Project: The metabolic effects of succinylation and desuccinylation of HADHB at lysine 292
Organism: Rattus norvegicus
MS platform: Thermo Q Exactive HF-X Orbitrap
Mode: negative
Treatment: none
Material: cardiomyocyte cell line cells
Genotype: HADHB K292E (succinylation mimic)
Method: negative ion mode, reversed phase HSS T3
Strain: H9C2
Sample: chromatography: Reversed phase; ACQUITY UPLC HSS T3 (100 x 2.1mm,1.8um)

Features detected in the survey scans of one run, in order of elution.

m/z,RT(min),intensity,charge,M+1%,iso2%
286.5220,3.07,7.4e5,-,-,-
186.1127,3.07,4.8e5,-,-,-
108.0443,3.08,6.5e5,-,-,-
144.0737,3.08,6.4e5,-,-,-
565.0432,3.08,5.8e5,-,-,-
225.0073,3.09,2.4e6,-,-,-
278.9941,3.09,9.0e5,-,-,-
241.1186,3.11,1.4e6,-,-,-
163.0392,3.11,1.4e6,-,-,-
564.1791,3.11,5.6e5,-,-,-
136.0394,3.11,5.1e5,-,-,-
612.2728,3.12,7.7e5,2,64,-
127.0004,3.12,5.2e5,-,-,-
134.8641,3.13,2.3e6,-,-,-
197.8074,3.13,8.5e5,-,-,-
184.8854,3.13,7.7e5,-,-,-
314.2092,3.13,6.3e5,-,-,-
136.8616,3.14,8.5e5,-,-,-
203.0917,3.16,6.7e5,-,-,-
88.9869,3.16,5.8e5,-,-,-
174.9458,3.16,5.2e5,-,-,-
460.1741,3.17,6.4e5,-,-,-
236.0952,3.17,6.2e5,-,-,-
227.0915,3.17,5.9e5,-,-,-
158.0811,3.18,2.9e6,-,-,-
316.4208,3.18,5.2e5,-,-,-
289.0272,3.19,1.1e6,-,-,-
351.0273,3.19,7.8e5,-,-,-
313.0729,3.19,7.6e5,-,-,-
291.0254,3.19,6.4e5,-,-,-
79.9564,3.19,5.8e5,-,-,-
238.1077,3.22,1.5e6,-,-,-
277.1549,3.23,2.6e6,-,-,-
214.0633,3.23,7.3e5,-,-,-
232.9745,3.24,2.1e6,-,-,-
479.1940,3.26,3.8e6,1,26,-
149.0235,3.26,9.5e5,-,-,-
501.1779,3.26,7.4e5,-,-,-
333.1117,3.26,6.2e5,-,-,-
118.0397,3.30,1.8e6,-,-,-
550.7563,3.30,8.7e5,2,99,-
313.0822,3.30,6.7e5,-,-,-
275.1031,3.30,6.4e5,-,-,-
289.0852,3.31,1.3e6,-,-,-
784.1462,3.31,1.1e6,-,-,-
438.6645,3.31,7.7e5,2,44,-
289.0394,3.31,7.7e5,-,-,-
215.0917,3.31,6.9e5,-,-,-
216.0376,3.31,5.0e5,-,-,-
197.0927,3.32,2.1e6,-,-,-
189.0290,3.32,8.6e5,-,-,-
267.0571,3.32,6.9e5,-,-,-
112.0392,3.32,5.4e5,-,-,-
125.0233,3.33,2.3e6,-,-,-
243.0325,3.33,1.3e6,-,-,-
213.0742,3.33,1.1e6,-,-,-
573.1172,3.33,7.9e5,-,-,-
153.1022,3.33,5.4e5,-,-,-
132.8665,3.34,2.0e6,-,-,-
193.0063,3.34,1.3e6,-,-,-
291.0477,3.34,7.2e5,-,-,-
277.0167,3.36,8.1e5,-,-,-
222.0893,3.36,7.5e5,-,-,-
267.0032,3.36,6.6e5,-,-,-
152.0014,3.37,7.1e5,-,-,-
268.1168,3.37,5.8e5,-,-,-
172.0970,3.38,3.1e6,-,-,-
83.0241,3.38,1.8e6,-,-,-
106.0397,3.38,1.2e6,-,-,-
468.1441,3.38,8.4e5,-,-,-
125.0596,3.38,5.2e5,-,-,-
379.0838,3.40,1.7e6,2,53,-
213.9633,3.41,1.6e6,-,-,-
339.0677,3.41,1.1e6,-,-,-
88.0393,3.42,6.3e6,-,-,-
240.1242,3.42,2.5e6,-,-,-
391.5705,3.42,1.9e6,2,39,-
296.0932,3.43,6.6e6,1,16,-
196.1340,3.43,6.4e6,1,12,-
202.1072,3.43,2.8e6,1,14,-
185.0812,3.43,2.3e6,-,-,-
372.0871,3.43,1.9e6,-,-,-
394.0699,3.43,1.4e6,-,-,-
354.0515,3.43,8.8e5,-,-,-
416.0522,3.43,6.7e5,-,-,-
378.0947,3.43,6.0e5,-,-,-
759.1804,3.43,5.6e5,-,-,-
156.0656,3.43,5.4e5,-,-,-
141.0286,3.43,5.4e5,-,-,-
565.0432,3.43,5.1e5,-,-,-
436.1208,3.45,1.2e6,1,28,-
418.1648,3.45,1.2e6,-,-,-
153.0184,3.45,4.8e5,-,-,-
479.1945,3.46,3.9e6,1,22,11
501.1777,3.46,5.9e5,-,-,-
138.0552,3.47,7.7e5,-,-,-
330.1485,3.47,6.1e5,-,-,-
390.1684,3.48,5.3e5,-,-,-
182.0813,3.48,5.2e5,-,-,-
462.1889,3.50,2.2e6,-,-,-
301.0472,3.50,9.3e5,-,-,-
282.2515,3.50,5.9e5,-,-,-
439.0754,3.51,2.0e6,1,27,-
385.1296,3.51,1.2e6,-,-,-
229.0538,3.51,1.1e6,-,-,-
493.0406,3.52,1.9e6,-,-,-
137.0707,3.52,1.6e6,-,-,-
387.0790,3.52,1.6e6,-,-,-
353.1001,3.52,8.4e5,-,-,-
375.0818,3.52,7.9e5,-,-,-
217.1072,3.52,6.4e5,-,-,-
550.9997,3.52,6.1e5,-,-,-
158.0601,3.52,5.9e5,-,-,-
101.0194,3.52,5.2e5,-,-,-
387.0515,3.52,5.0e5,-,-,-
449.0773,3.53,5.2e6,1,19,9
703.2075,3.53,1.7e6,-,-,-
455.0875,3.53,1.6e6,-,-,-
76.7770,3.53,1.6e6,-,-,-
433.0404,3.53,8.7e5,-,-,-
144.9906,3.53,6.2e5,-,-,-
233.0924,3.53,5.5e5,-,-,-
267.0501,3.53,5.4e5,-,-,-
199.0967,3.55,5.1e6,1,11,-
409.0586,3.55,4.1e6,-,-,-
410.5637,3.55,2.7e6,-,-,-
411.0599,3.55,1.8e6,-,-,-
245.0481,3.55,1.0e6,-,-,-
149.0236,3.55,7.5e5,-,-,-
367.0677,3.55,5.0e5,-,-,-
273.1247,3.56,5.1e6,1,19,-
471.0612,3.56,4.1e6,1,21,-
127.0755,3.56,2.8e6,-,-,-
725.1919,3.56,1.3e6,1,37,-
117.0336,3.56,1.1e6,-,-,-
76.7797,3.56,1.0e6,-,-,-
427.0708,3.56,8.8e5,-,-,-
565.0504,3.56,6.3e5,-,-,-
167.0370,3.56,6.3e5,-,-,-
389.0777,3.56,5.6e5,-,-,-
329.0950,3.57,4.8e6,1,19,-
431.0404,3.57,2.5e6,-,-,-
255.0527,3.57,8.7e5,-,-,-
747.1762,3.57,7.4e5,-,-,-
285.1038,3.57,7.1e5,-,-,-
866.8544,3.57,5.6e5,-,-,-
181.0089,3.57,5.3e5,-,-,-
179.0699,3.58,1.7e6,-,-,-
111.0803,3.58,1.0e6,-,-,-
164.0345,3.58,8.6e5,-,-,-
410.0634,3.58,8.0e5,-,-,-
123.0077,3.58,6.0e5,-,-,-
151.0756,3.58,5.4e5,-,-,-
206.0821,3.60,1.6e6,-,-,-
195.0641,3.60,1.1e6,-,-,-
153.1022,3.60,7.0e5,-,-,-
145.0861,3.61,3.8e6,-,-,-
96.9628,3.61,5.9e5,-,-,-
133.0496,3.61,5.0e5,-,-,-
137.0596,3.61,4.9e5,-,-,-
154.0913,3.62,3.3e6,-,-,-
270.1168,3.62,2.5e6,-,-,-
198.0815,3.62,1.6e6,-,-,-
670.8652,3.63,5.3e5,-,-,-
165.0545,3.65,6.2e6,1,8,-
236.0919,3.65,2.7e6,-,-,-
652.8805,3.65,1.7e6,2,57,-
461.1771,3.66,9.1e5,2,43,-
434.1600,3.67,6.1e6,1,20,8
317.1171,3.67,1.4e6,-,-,-
225.0073,3.67,9.7e5,-,-,-
479.1599,3.67,8.2e5,-,-,-
456.1420,3.67,7.7e5,-,-,-
301.1592,3.67,5.2e5,-,-,-
412.0666,3.67,4.9e5,-,-,-
135.0442,3.68,5.8e6,1,10,-
120.0446,3.68,5.2e6,1,12,-
387.0268,3.68,5.0e5,-,-,-
372.1556,3.70,6.7e5,-,-,-
143.9902,3.70,5.2e5,-,-,-
501.1792,3.71,9.7e5,-,-,-
136.0156,3.72,6.1e6,1,6,-
241.1072,3.72,1.1e6,-,-,-
119.0490,3.72,5.3e5,-,-,-
136.0394,3.73,1.1e6,-,-,-
138.0552,3.73,6.5e5,-,-,-
500.1145,3.73,6.5e5,-,-,-
259.1551,3.73,5.4e5,-,-,-
108.0206,3.73,5.2e5,-,-,-
141.0289,3.73,5.2e5,-,-,-
170.0897,3.73,4.9e5,-,-,-
207.0111,3.75,8.9e5,-,-,-
146.0240,3.75,7.6e5,-,-,-
244.1549,3.75,6.6e5,-,-,-
634.2254,3.75,5.8e5,-,-,-
233.0427,3.75,5.4e5,-,-,-
187.0060,3.76,5.0e6,1,8,-
162.8926,3.76,6.0e5,-,-,-
476.1695,3.77,1.3e6,-,-,-
234.8680,3.77,5.2e5,-,-,-
202.0901,3.78,2.8e6,1,17,-
438.1346,3.78,1.2e6,-,-,-
282.9560,3.78,6.9e5,-,-,-
538.1472,3.81,1.9e6,1,32,-
385.6657,3.81,1.2e6,2,36,-
179.0341,3.81,1.2e6,-,-,-
513.1558,3.81,8.4e5,-,-,-
337.0405,3.81,8.0e5,-,-,-
255.0091,3.81,5.6e5,-,-,-
228.0691,3.82,1.3e6,-,-,-
204.0661,3.82,1.1e6,-,-,-
243.1238,3.82,6.4e5,-,-,-
93.0336,3.83,3.5e6,-,-,-
177.0549,3.83,1.7e6,-,-,-
146.9649,3.83,6.7e5,-,-,-
573.2716,3.85,1.2e6,1,31,-
375.1295,3.85,7.5e5,-,-,-
94.9241,3.86,5.8e6,-,-,-
288.1270,3.86,2.3e6,1,18,-
197.0811,3.86,6.0e5,-,-,-
456.1795,3.86,5.7e5,-,-,-
549.2060,3.86,5.6e5,-,-,-
310.1096,3.86,5.1e5,-,-,-
211.0965,3.87,1.0e6,-,-,-
193.0859,3.87,1.0e6,-,-,-
96.9625,3.87,5.5e5,-,-,-
272.0887,3.87,5.0e5,-,-,-
123.0442,3.88,1.8e6,-,-,-
151.0248,3.88,1.4e6,-,-,-
149.0960,3.88,5.8e5,-,-,-
200.1281,3.90,2.7e6,1,11,-
131.0705,3.91,4.1e6,-,-,-
155.0010,3.91,1.5e6,-,-,-
258.1702,3.91,1.0e6,-,-,-
408.1230,3.91,7.5e5,-,-,-
261.1342,3.91,5.6e5,-,-,-
201.0762,3.91,5.3e5,-,-,-
239.0910,3.92,1.8e6,-,-,-
217.1071,3.92,7.7e5,-,-,-
282.9667,3.92,5.9e5,-,-,-
371.0601,3.93,5.8e6,1,21,6
324.0900,3.93,2.0e6,1,16,-
183.0648,3.93,8.5e5,-,-,-
796.3665,3.93,5.3e5,2,114,-
365.0705,3.95,3.1e6,1,19,37
389.1155,3.95,2.7e6,1,23,-
427.0711,3.95,1.9e6,-,-,-
494.1636,3.95,9.8e5,-,-,-
233.0923,3.95,9.6e5,-,-,-
186.0922,3.95,7.1e5,-,-,-
184.8855,3.95,5.4e5,-,-,-
343.0874,3.96,4.4e6,1,20,35
405.0872,3.96,2.8e6,1,20,-
309.1047,3.96,2.1e6,-,-,-
530.1248,3.96,1.9e6,1,21,-
244.1549,3.96,8.8e5,-,-,-
215.1282,3.96,6.3e5,-,-,-
518.2158,3.96,5.8e5,-,-,-
558.2135,3.96,5.7e5,-,-,-
229.1078,3.96,5.6e5,-,-,-
411.0061,3.97,3.6e6,1,21,37
432.1808,3.97,2.5e6,1,18,-
473.0055,3.97,2.2e6,1,27,-
237.0759,3.97,2.0e6,-,-,-
279.0806,3.97,1.1e6,-,-,-
667.3171,3.97,1.0e6,2,105,-
88.2611,3.97,9.2e5,-,-,-
231.1236,3.97,8.1e5,-,-,-
134.0238,3.97,6.8e5,-,-,-
253.1066,3.97,6.7e5,-,-,-
225.1124,3.97,6.0e5,-,-,-
189.1490,3.97,5.9e5,-,-,-
88.2645,3.97,5.6e5,-,-,-
297.1345,3.98,3.7e6,1,23,-
333.1114,3.98,2.4e6,-,-,-
266.0855,3.98,1.2e6,-,-,-
188.1076,3.98,1.1e6,-,-,-
376.0328,3.98,8.6e5,-,-,-
432.9876,3.98,5.9e5,-,-,-
451.0241,3.98,5.7e5,-,-,-
579.0244,3.98,5.5e5,-,-,-
217.0023,4.00,2.3e6,-,-,-
357.1545,4.00,2.1e6,1,24,-
179.0699,4.00,1.1e6,-,-,-
335.1074,4.00,9.9e5,-,-,-
435.0495,4.00,9.9e5,-,-,-
589.2544,4.00,8.2e5,-,-,-
359.1250,4.00,6.4e5,-,-,-
195.1017,4.00,6.4e5,-,-,-
227.1286,4.00,5.6e5,-,-,-
141.0287,4.00,5.5e5,-,-,-
460.1733,4.00,5.5e5,-,-,-
151.0755,4.00,5.0e5,-,-,-
225.0073,4.00,4.9e5,-,-,-
199.0186,4.00,4.9e5,-,-,-
523.1341,4.01,8.8e5,-,-,-
457.0321,4.01,6.7e5,-,-,-
313.0942,4.02,3.3e6,-,-,-
303.1383,4.02,8.9e5,-,-,-
375.0308,4.04,3.7e6,-,-,-
602.2015,4.05,1.4e6,-,-,-
602.7968,4.05,8.2e5,-,-,-
192.9576,4.05,6.9e5,-,-,-
141.0910,4.05,6.3e5,-,-,-
112.9982,4.05,5.8e5,-,-,-
356.1901,4.05,5.3e5,-,-,-
189.1127,4.06,1.9e6,-,-,-
880.8735,4.06,1.6e6,2,107,-
315.1737,4.06,1.5e6,-,-,-
180.0659,4.06,1.0e6,-,-,-
382.9755,4.08,1.9e6,-,-,-
297.0002,4.08,1.5e6,-,-,-
284.2678,4.08,1.2e6,-,-,-
139.0753,4.08,5.0e5,-,-,-
360.9917,4.10,2.1e6,-,-,-
316.9625,4.10,1.5e6,-,-,-
773.8283,4.10,8.4e5,-,-,-
115.0026,4.10,7.1e5,-,-,-
317.0021,4.11,6.0e6,-,-,-
266.9895,4.11,5.9e6,1,12,-
376.9655,4.11,4.5e6,-,-,-
300.9713,4.11,4.1e6,-,-,-
314.9665,4.11,3.6e6,-,-,-
248.9793,4.11,2.8e6,-,-,-
558.9864,4.11,2.3e6,-,-,-
90.0337,4.11,2.0e6,-,-,-
602.9484,4.11,1.7e6,-,-,-
492.9886,4.11,1.6e6,-,-,-
336.9490,4.11,1.6e6,-,-,-
580.9663,4.11,1.3e6,-,-,-
249.9870,4.11,1.2e6,-,-,-
250.9952,4.11,1.1e6,-,-,-
256.9829,4.11,1.1e6,-,-,-
219.0224,4.11,1.0e6,-,-,-
358.9315,4.11,9.4e5,-,-,-
245.0957,4.11,9.3e5,-,-,-
346.0544,4.11,8.4e5,-,-,-
297.2425,4.11,6.7e5,-,-,-
323.0741,4.12,3.1e6,-,-,-
354.9576,4.12,2.8e6,-,-,-
499.0619,4.12,1.5e6,-,-,-
299.0301,4.12,1.2e6,-,-,-
398.9477,4.12,1.0e6,-,-,-
229.0109,4.12,9.7e5,-,-,-
94.9798,4.12,8.7e5,-,-,-
97.0648,4.12,7.3e5,-,-,-
88.0393,4.13,6.5e6,-,-,-
240.0425,4.13,5.8e6,-,-,-
239.0595,4.13,3.3e6,-,-,-
242.0390,4.13,1.8e6,-,-,-
202.0162,4.13,1.3e6,-,-,-
250.1441,4.13,1.0e6,-,-,-
244.9843,4.13,9.2e5,-,-,-
203.0141,4.15,3.9e6,-,-,-
353.1155,4.15,3.6e6,-,-,-
256.1542,4.15,9.9e5,-,-,-
137.0958,4.15,8.7e5,-,-,-
125.0961,4.16,5.5e6,-,-,-
384.0490,4.16,4.3e6,-,-,-
298.1468,4.16,4.2e6,-,-,-
149.0756,4.16,3.7e6,-,-,-
290.0663,4.17,2.0e6,-,-,-
408.1260,4.17,1.8e6,-,-,-
211.0370,4.17,1.3e6,-,-,-
98.0650,4.18,4.9e6,-,-,-
224.0376,4.18,2.8e6,-,-,-
89.0269,4.18,1.6e6,-,-,-
96.9628,4.18,1.3e6,-,-,-
167.0704,4.18,1.1e6,-,-,-
139.0392,4.18,1.0e6,-,-,-
144.0440,4.20,6.2e6,-,-,-
486.1380,4.20,4.0e6,-,-,-
82.0698,4.20,4.0e6,-,-,-
274.1042,4.20,3.9e6,-,-,-
125.6899,4.20,3.5e6,-,-,-
126.4313,4.20,3.4e6,-,-,-
238.0740,4.20,3.0e6,-,-,-
163.0392,4.20,1.8e6,-,-,-
325.1412,4.20,1.3e6,-,-,-
291.0846,4.20,1.1e6,-,-,-
357.1134,4.21,3.3e6,-,-,-
258.1704,4.21,1.6e6,-,-,-
93.0336,4.21,1.2e6,-,-,-
120.0373,4.22,2.7e6,-,-,-
124.0473,4.22,1.8e6,-,-,-
179.0701,4.22,1.5e6,-,-,-
124.0393,4.22,1.4e6,-,-,-
99.0440,4.22,1.2e6,-,-,-
240.9878,4.23,1.7e6,-,-,-
207.0573,4.23,1.4e6,-,-,-
178.9873,4.25,3.5e6,-,-,-
203.0313,4.26,6.1e6,-,-,-
297.4432,4.26,1.4e6,-,-,-
297.1332,4.26,7.9e5,-,-,-
114.0186,4.26,6.7e5,-,-,-
288.1271,4.27,6.4e6,1,13,-
414.1321,4.27,1.1e6,-,-,-
392.1197,4.27,9.8e5,-,-,-
215.0918,4.27,7.6e5,-,-,-
257.1005,4.27,7.5e5,-,-,-
